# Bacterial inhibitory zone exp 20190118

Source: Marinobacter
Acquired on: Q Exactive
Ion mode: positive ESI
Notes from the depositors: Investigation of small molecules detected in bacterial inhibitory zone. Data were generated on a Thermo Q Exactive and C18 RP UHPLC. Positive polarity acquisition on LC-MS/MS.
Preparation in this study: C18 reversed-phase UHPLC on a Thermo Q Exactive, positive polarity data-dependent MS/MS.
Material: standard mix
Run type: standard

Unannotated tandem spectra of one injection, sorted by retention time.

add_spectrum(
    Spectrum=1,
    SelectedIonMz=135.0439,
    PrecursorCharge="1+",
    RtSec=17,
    mz=[122.019, 113.019, 84.960, 75.936, 116.962, 97.008, 107.049, 99.003, 111.023, 120.024, 135.044, 117.960, 93.946, 104.009, 84.964, 93.901, 76.933, 111.957, 93.070],
    intensity=[100, 42, 26, 23, 16, 15, 14, 14, 10, 8, 7, 7, 7, 5, 5, 4, 4, 4, 4]
)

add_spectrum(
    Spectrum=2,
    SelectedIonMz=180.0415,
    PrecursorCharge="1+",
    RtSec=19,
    mz=[159.013, 113.964, 176.980, 144.998, 116.966, 130.982],
    intensity=[100, 28, 25, 18, 16, 13]
)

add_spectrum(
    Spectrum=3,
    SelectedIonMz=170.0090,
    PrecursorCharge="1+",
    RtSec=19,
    mz=[146.993, 113.964, 116.966, 131.974, 118.962, 144.977, 132.977, 144.997, 127.979, 72.937, 80.945, 74.922, 76.091, 147.994, 103.063, 69.095, 60.972],
    intensity=[100, 20, 15, 12, 9, 8, 7, 7, 7, 6, 6, 5, 5, 5, 4, 4, 3]
)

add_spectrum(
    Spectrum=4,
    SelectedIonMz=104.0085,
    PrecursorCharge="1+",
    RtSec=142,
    mz=[97.008, 78.997, 60.987, 99.003, 84.960, 58.066],
    intensity=[100, 23, 11, 7, 4, 3]
)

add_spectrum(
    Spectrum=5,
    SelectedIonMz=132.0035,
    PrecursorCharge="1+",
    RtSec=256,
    mz=[122.019, 72.937, 99.003, 113.964, 90.948, 97.008, 88.004, 90.903, 89.002],
    intensity=[100, 50, 45, 32, 20, 12, 8, 7, 6]
)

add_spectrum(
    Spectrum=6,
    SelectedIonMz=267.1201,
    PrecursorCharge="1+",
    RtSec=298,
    mz=[267.121, 212.107, 232.986, 132.973, 192.107, 243.967],
    intensity=[100, 82, 37, 36, 35, 33]
)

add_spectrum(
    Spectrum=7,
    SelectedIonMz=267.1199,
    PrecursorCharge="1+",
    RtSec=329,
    mz=[212.107, 184.112, 267.120, 251.826, 252.179, 65.052],
    intensity=[100, 52, 47, 18, 17, 13]
)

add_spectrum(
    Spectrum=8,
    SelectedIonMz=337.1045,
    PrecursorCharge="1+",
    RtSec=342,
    mz=[337.103, 223.788, 138.981],
    intensity=[100, 5, 5]
)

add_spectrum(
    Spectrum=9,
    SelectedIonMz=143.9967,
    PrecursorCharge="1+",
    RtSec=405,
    mz=[79.018, 122.019, 84.960, 121.966, 88.023, 70.013, 56.965, 62.929, 97.008, 120.965, 102.970, 91.865, 120.024, 60.958, 61.007],
    intensity=[100, 81, 46, 42, 42, 22, 11, 7, 7, 5, 5, 4, 3, 2, 2]
)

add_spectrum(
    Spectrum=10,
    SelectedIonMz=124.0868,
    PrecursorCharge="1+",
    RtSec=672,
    mz=[124.087, 83.060],
    intensity=[100, 4]
)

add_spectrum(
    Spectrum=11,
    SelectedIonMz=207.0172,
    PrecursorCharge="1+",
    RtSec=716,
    mz=[115.964, 133.975, 184.001, 165.991, 116.972, 156.991, 113.964],
    intensity=[100, 28, 11, 7, 5, 2, 2]
)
